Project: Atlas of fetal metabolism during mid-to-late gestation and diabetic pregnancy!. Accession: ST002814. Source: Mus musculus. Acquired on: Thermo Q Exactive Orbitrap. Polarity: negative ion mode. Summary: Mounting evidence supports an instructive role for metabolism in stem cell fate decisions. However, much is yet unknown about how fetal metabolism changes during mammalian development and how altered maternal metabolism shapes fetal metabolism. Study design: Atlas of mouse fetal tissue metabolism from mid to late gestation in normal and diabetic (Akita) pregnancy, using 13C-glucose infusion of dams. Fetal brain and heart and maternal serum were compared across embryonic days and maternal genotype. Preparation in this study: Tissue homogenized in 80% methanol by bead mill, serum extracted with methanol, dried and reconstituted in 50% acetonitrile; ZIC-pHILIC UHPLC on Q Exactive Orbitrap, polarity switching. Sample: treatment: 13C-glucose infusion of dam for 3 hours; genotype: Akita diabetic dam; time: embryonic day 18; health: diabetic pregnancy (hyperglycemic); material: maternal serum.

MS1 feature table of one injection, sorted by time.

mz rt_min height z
94.9695 10.69 1.5e4 -
294.9920 10.74 4.1e5 1
264.9509 10.74 2.1e5 1
372.9688 10.74 1.6e5 1
217.0142 10.74 1.4e5 -
88.0103 10.74 1.2e5 -
293.9960 10.74 1.1e5 -
524.9741 10.74 1.0e5 1
147.0282 10.74 9.7e4 1
95.0046 10.74 6.5e4 -
408.9447 10.74 5.9e4 -
80.9636 10.74 5.4e4 -
407.9937 10.74 5.1e4 -
425.0014 10.74 4.4e4 -
184.9510 10.74 4.3e4 -
218.0180 10.74 4.2e4 -
216.0188 10.74 3.8e4 -
89.0137 10.74 3.6e4 -
154.9969 10.74 3.3e4 -
130.9970 10.74 3.1e4 -
384.8995 10.74 2.4e4 -
115.0206 10.74 2.3e4 -
95.5063 10.74 2.0e4 -
483.1080 10.74 1.7e4 -
167.0642 10.74 1.5e4 -
158.0806 10.74 1.5e4 -
407.0335 10.79 3.6e5 -
191.0039 10.79 1.5e5 1
175.0233 10.79 1.2e5 -
409.0399 10.79 1.0e5 1
190.9992 10.79 9.8e4 -
190.9785 10.79 8.4e4 -
192.0393 10.79 4.3e4 -
267.9610 10.79 4.1e4 -
422.0038 10.79 3.8e4 -
338.9870 10.79 3.5e4 -
281.2666 10.79 3.5e4 -
94.9914 10.79 3.2e4 -
143.0697 10.79 3.0e4 -
94.9544 10.79 1.6e4 -
137.0340 10.79 1.6e4 -
88.0024 10.79 1.5e4 -
409.0097 10.79 1.5e4 -
406.0302 10.85 4.0e5 -
408.0367 10.85 1.8e5 -
191.0360 10.85 1.6e5 -
182.9550 10.85 1.0e5 -
189.1235 10.85 8.7e4 -
191.0429 10.85 8.4e4 -
421.0007 10.85 7.7e4 -
184.9664 10.85 5.2e4 -
619.0352 10.85 5.1e4 -
182.9788 10.85 4.2e4 -
407.0032 10.85 3.5e4 -
423.0074 10.85 3.4e4 -
182.9979 10.85 3.3e4 -
330.9512 10.85 3.2e4 -
505.0100 10.85 3.1e4 1
622.0444 10.85 3.1e4 1
312.9414 10.85 2.9e4 -
413.0140 10.85 2.6e4 -
503.0039 10.91 6.9e4 -
402.1056 10.91 5.6e4 1
504.0069 10.91 4.2e4 -
620.0382 10.91 4.1e4 -
429.0148 10.91 4.1e4 -
169.0106 10.91 3.5e4 -
507.1552 10.91 3.3e4 -
131.0809 10.96 3.0e5 1
214.0036 10.96 1.4e5 -
182.9877 10.96 1.3e5 -
427.0083 10.96 9.7e4 -
228.9741 10.96 6.2e4 -
246.9905 10.96 5.0e4 -
428.0117 10.96 4.9e4 -
524.9860 10.96 4.7e4 1
182.9953 10.96 4.1e4 -
96.0075 10.96 3.7e4 -
505.0902 10.96 2.4e4 -
448.9904 10.96 2.3e4 -
182.9265 10.96 2.3e4 -
500.0816 10.96 2.2e4 -
430.0179 10.96 2.0e4 -
389.0590 10.96 2.0e4 -
442.9823 10.96 1.9e4 -
526.9917 10.96 1.9e4 -
143.0109 10.96 1.5e4 -
213.0002 11.02 5.2e5 -
310.9772 11.02 2.0e5 1
215.0073 11.02 8.6e4 -
408.9546 11.02 4.5e4 -
216.0103 11.02 3.3e4 -
161.0919 11.02 1.8e4 -
200.0018 11.02 1.5e4 -
347.0660 11.02 1.5e4 -
234.9824 11.08 1.5e5 1
184.9341 11.08 4.0e4 -
182.9457 11.08 3.9e4 -
250.9563 11.08 3.3e4 -
376.0982 11.08 3.2e4 -
424.0880 11.08 3.1e4 1
274.9752 11.08 3.0e4 -
182.9760 11.08 2.9e4 -
370.9434 11.08 1.6e4 -
312.9535 11.08 1.5e4 -
332.9590 11.13 8.1e4 1
430.9363 11.13 1.8e4 -
94.9543 11.13 1.5e4 -
251.0403 11.19 6.0e4 -
94.9914 11.19 5.6e4 -
187.1189 11.19 4.7e4 -
273.0223 11.19 2.0e4 -
354.9409 11.19 1.9e4 -
348.9329 11.19 1.7e4 -
78.9575 11.25 8.5e4 -
261.0064 11.25 5.0e4 -
184.0597 11.25 1.7e4 -
159.1123 11.30 1.4e5 -
279.0716 11.30 7.4e4 -
199.1048 11.30 4.5e4 -
386.0321 11.30 4.5e4 -
176.9344 11.30 3.7e4 -
301.0535 11.30 3.2e4 -
243.0950 11.30 3.1e4 -
265.0772 11.30 2.4e4 -
305.0692 11.30 1.7e4 -
276.8939 11.30 1.7e4 -
313.0638 11.36 4.8e4 -
184.9327 11.36 4.5e4 -
162.8918 11.36 3.4e4 -
254.9122 11.36 2.2e4 -
160.8910 11.36 2.1e4 -
156.8934 11.36 1.8e4 -
236.8688 11.36 1.7e4 -
240.8695 11.42 4.9e4 -
238.8688 11.42 3.6e4 -
237.8699 11.42 3.2e4 -
234.8708 11.42 2.6e4 -
159.8924 11.42 2.4e4 -
239.8700 11.42 2.0e4 -
242.8715 11.42 1.9e4 -
164.8939 11.42 1.5e4 -
129.0177 11.48 2.3e5 -
248.0222 11.48 1.1e5 1
134.9714 11.48 3.1e4 -
204.0319 11.48 2.9e4 -
214.9383 11.48 2.0e4 -
307.9939 11.48 1.9e4 -
272.0177 11.48 1.7e4 -
274.9053 11.48 1.5e4 -
118.9499 11.54 1.2e5 -
224.9144 11.54 8.3e4 -
94.9913 11.54 7.2e4 -
136.9605 11.54 6.7e4 -
196.9274 11.54 5.1e4 -
236.9202 11.54 2.8e4 -
260.8912 11.54 2.5e4 -
312.0097 11.54 2.3e4 -
294.9032 11.54 2.1e4 -
258.9023 11.54 1.6e4 -
122.9659 11.60 2.4e5 -
188.9379 11.60 1.5e5 -
158.9424 11.60 1.3e5 -
206.0453 11.60 8.9e4 -
250.0355 11.60 7.5e4 -
204.9118 11.60 6.8e4 -
166.9558 11.60 6.6e4 -
138.9399 11.60 5.9e4 -
206.9485 11.60 5.2e4 -
328.9236 11.60 4.6e4 -
286.0120 11.60 3.8e4 -
172.9686 11.60 3.7e4 -
180.9507 11.60 3.2e4 -
194.9388 11.60 3.1e4 -
240.8886 11.60 2.8e4 -
264.9072 11.60 2.7e4 -
290.0281 11.60 2.6e4 -
238.9092 11.60 2.6e4 -
244.9046 11.60 2.5e4 -
300.9015 11.60 1.9e4 -
162.9589 11.60 1.9e4 -
280.9016 11.60 1.7e4 -
167.9425 11.60 1.7e4 -
220.8983 11.60 1.7e4 -
260.9278 11.60 1.5e4 -
360.8674 11.60 1.5e4 -
184.9663 11.66 9.7e4 -
140.9765 11.66 8.2e4 -
228.9306 11.66 7.2e4 -
250.9466 11.66 4.6e4 -
320.8940 11.66 3.5e4 -
184.8948 11.66 3.5e4 -
174.9163 11.66 3.2e4 -
134.9238 11.66 2.0e4 -
254.9178 11.66 1.9e4 -
297.9158 11.66 1.8e4 -
360.8864 11.66 1.5e4 -
231.9908 11.72 1.2e5 -
182.8989 11.72 9.9e4 -
298.9122 11.72 8.8e4 1
394.0760 11.72 4.8e4 1
314.8852 11.72 2.3e4 -
153.0653 11.77 8.0e4 -
357.0256 11.77 2.9e4 -
135.0547 11.77 2.1e4 -
202.0496 11.77 1.7e4 -
350.0866 11.77 1.6e4 -
291.0540 11.84 9.3e4 -
287.0378 11.84 9.2e4 -
323.1444 11.84 4.0e4 -
307.0277 11.84 2.5e4 -
485.1966 11.84 2.0e4 -
303.0116 11.84 1.9e4 -
314.9043 11.84 1.5e4 -
246.9906 11.89 2.2e5 1
267.0355 11.89 5.1e4 -
195.9043 11.89 5.0e4 -
455.1252 11.89 3.7e4 -
381.0873 11.89 2.2e4 -
118.9253 11.89 2.2e4 -
511.1187 11.89 1.9e4 -
459.1405 11.89 1.5e4 -
336.8860 11.89 1.5e4 -
433.1427 11.95 2.7e5 1
145.0504 11.95 2.5e5 -
174.9454 11.95 1.2e5 -
216.9270 11.95 1.2e5 -
194.9449 11.95 8.8e4 -
385.0146 11.95 8.8e4 -
117.9270 11.95 7.7e4 -
170.9954 11.95 6.8e4 -
343.0327 11.95 5.6e4 -
115.9191 11.95 5.0e4 -
476.1428 11.95 4.6e4 -
195.0497 11.95 4.5e4 -
182.9788 11.95 4.1e4 -
184.9513 11.95 3.7e4 -
325.1604 11.95 3.6e4 -
181.0576 11.95 2.7e4 -
305.0613 11.95 2.6e4 -
545.2468 11.95 2.5e4 -
524.2709 11.95 2.5e4 -
553.1008 11.95 2.4e4 -
338.8853 11.95 2.2e4 -
359.1057 11.95 2.2e4 -
196.8932 11.95 2.1e4 -
198.9161 11.95 2.1e4 -
428.9945 11.95 2.0e4 -
249.1484 11.95 2.0e4 -
122.0231 11.95 1.7e4 -
581.2248 11.95 1.6e4 -
230.0747 11.95 1.6e4 -
400.9880 11.95 1.6e4 -
546.2520 11.95 1.6e4 -
596.0502 11.95 1.5e4 -
237.1232 12.00 4.3e5 1
229.0792 12.00 4.1e5 1
291.2027 12.00 3.6e5 1
353.1767 12.00 2.9e5 1
243.0739 12.00 2.2e5 1
146.0938 12.00 2.1e5 -
481.2708 12.00 1.9e5 1
182.9353 12.00 1.5e5 -
329.1582 12.00 1.4e5 1
183.0281 12.00 1.4e5 -
419.1482 12.00 1.2e5 1
356.1846 12.00 1.1e5 1
308.0561 12.00 9.7e4 -
281.0298 12.00 9.2e4 -
334.1404 12.00 8.8e4 1
601.2295 12.00 5.8e4 1
449.1167 12.00 5.6e4 -
479.2757 12.00 5.5e4 -
521.2629 12.00 5.4e4 -
118.0493 12.00 5.0e4 -
497.2449 12.00 4.9e4 -
245.0223 12.00 4.6e4 -
165.0627 12.00 4.6e4 -
369.1505 12.00 4.2e4 -
270.0068 12.00 4.2e4 -
327.0479 12.00 3.8e4 -
293.1748 12.00 3.6e4 -
114.9325 12.00 3.2e4 -
252.9231 12.00 3.2e4 -
143.0808 12.00 3.1e4 -
285.0148 12.00 3.0e4 -
285.0918 12.00 2.9e4 -
171.0761 12.00 2.7e4 -
381.2013 12.00 2.5e4 -
203.0556 12.00 2.3e4 -
574.0683 12.00 2.2e4 -
617.2033 12.00 2.2e4 -
173.0915 12.00 2.1e4 -
587.2349 12.00 2.0e4 -
331.1804 12.00 1.8e4 -
337.1843 12.00 1.7e4 -
145.0772 12.06 3.8e5 1
169.0966 12.06 3.6e5 1
194.9044 12.06 2.8e5 -
145.0491 12.06 2.7e5 -
145.1139 12.06 2.1e5 -
241.0849 12.06 1.8e5 -
145.1026 12.06 1.8e5 -
397.1662 12.06 1.4e5 1
345.0582 12.06 1.1e5 -
423.0354 12.06 8.5e4 -
145.1191 12.06 7.5e4 -
245.0533 12.06 7.0e4 -
154.0604 12.06 6.8e4 -
278.9195 12.06 6.1e4 -
239.1389 12.06 6.0e4 1
145.1039 12.06 6.0e4 -
145.1066 12.06 5.6e4 -
591.1219 12.06 5.4e4 1
413.1392 12.06 5.1e4 -
199.0683 12.06 5.0e4 -
447.0060 12.06 4.7e4 -
201.0633 12.06 4.0e4 -
425.0237 12.06 3.8e4 -
356.8964 12.06 3.5e4 -
265.0470 12.06 3.0e4 -
504.9843 12.06 2.9e4 -
258.9907 12.06 2.9e4 -
524.9830 12.06 2.9e4 -
615.0932 12.06 2.9e4 -
248.9700 12.06 2.5e4 -
513.1449 12.06 2.4e4 -
335.0453 12.06 2.3e4 -
188.0916 12.06 2.2e4 -
141.0654 12.06 2.1e4 -
422.0387 12.06 2.1e4 -
537.2370 12.06 1.9e4 -
341.0438 12.06 1.9e4 -
251.9616 12.06 1.8e4 -
595.0932 12.06 1.8e4 -
286.9328 12.06 1.8e4 -
172.1077 12.06 1.8e4 -
377.1604 12.06 1.8e4 -
429.1582 12.06 1.6e4 -
329.0366 12.06 1.6e4 -
100.9320 12.06 1.6e4 -
502.2269 12.06 1.6e4 -
535.1260 12.06 1.5e4 -
293.0779 12.06 1.5e4 -
405.0248 12.06 1.5e4 -
196.9017 12.06 1.4e4 -
145.1161 12.12 2.4e5 -
145.1442 12.12 2.0e5 1
269.0721 12.12 1.0e5 -
145.0727 12.12 8.4e4 -
306.0752 12.12 6.5e4 -
145.1213 12.12 6.2e4 -
351.1814 12.12 6.2e4 -
182.9293 12.12 5.3e4 -
238.1073 12.12 2.7e4 -
344.0618 12.12 2.6e4 -
186.1122 12.12 2.3e4 -
397.0389 12.12 2.2e4 -
232.9749 12.12 2.0e4 -
351.0183 12.12 1.8e4 -
251.0613 12.17 1.6e5 1
427.0064 12.17 5.9e4 -
191.0475 12.17 4.0e4 -
435.1220 12.17 3.0e4 -
380.9040 12.17 2.3e4 -
260.9089 12.17 2.1e4 -
417.1528 12.17 2.1e4 -
192.9100 12.17 1.9e4 -
156.0651 12.17 1.8e4 -
126.0544 12.17 1.7e4 -
113.0592 12.17 1.5e4 -
185.1168 12.17 1.5e4 -
374.1327 12.17 1.4e4 -
182.9335 12.22 1.2e5 -
445.0169 12.22 3.4e4 -
349.0297 12.22 3.2e4 -
190.9877 12.22 3.0e4 -
367.0400 12.22 2.6e4 -
457.0180 12.22 2.3e4 -
301.0639 12.22 1.8e4 -
223.0866 12.27 5.3e4 -
272.9912 12.33 2.9e4 -
389.0220 12.33 1.9e4 -
363.1723 12.38 1.0e5 1
319.2084 12.38 8.1e4 -
138.9859 12.38 4.8e4 -
509.2765 12.38 3.9e4 -
439.1668 12.38 3.4e4 -
447.1541 12.38 2.2e4 -
475.0118 12.38 1.6e4 -
341.1902 12.44 4.2e5 1
182.9348 12.44 1.4e5 -
173.1621 12.44 8.8e4 -
493.3193 12.44 6.8e4 1
173.0937 12.44 6.3e4 -
537.2826 12.44 3.8e4 -
461.1489 12.44 3.8e4 -
357.1642 12.44 3.5e4 -
515.3008 12.44 2.5e4 -
173.0916 12.44 2.3e4 -
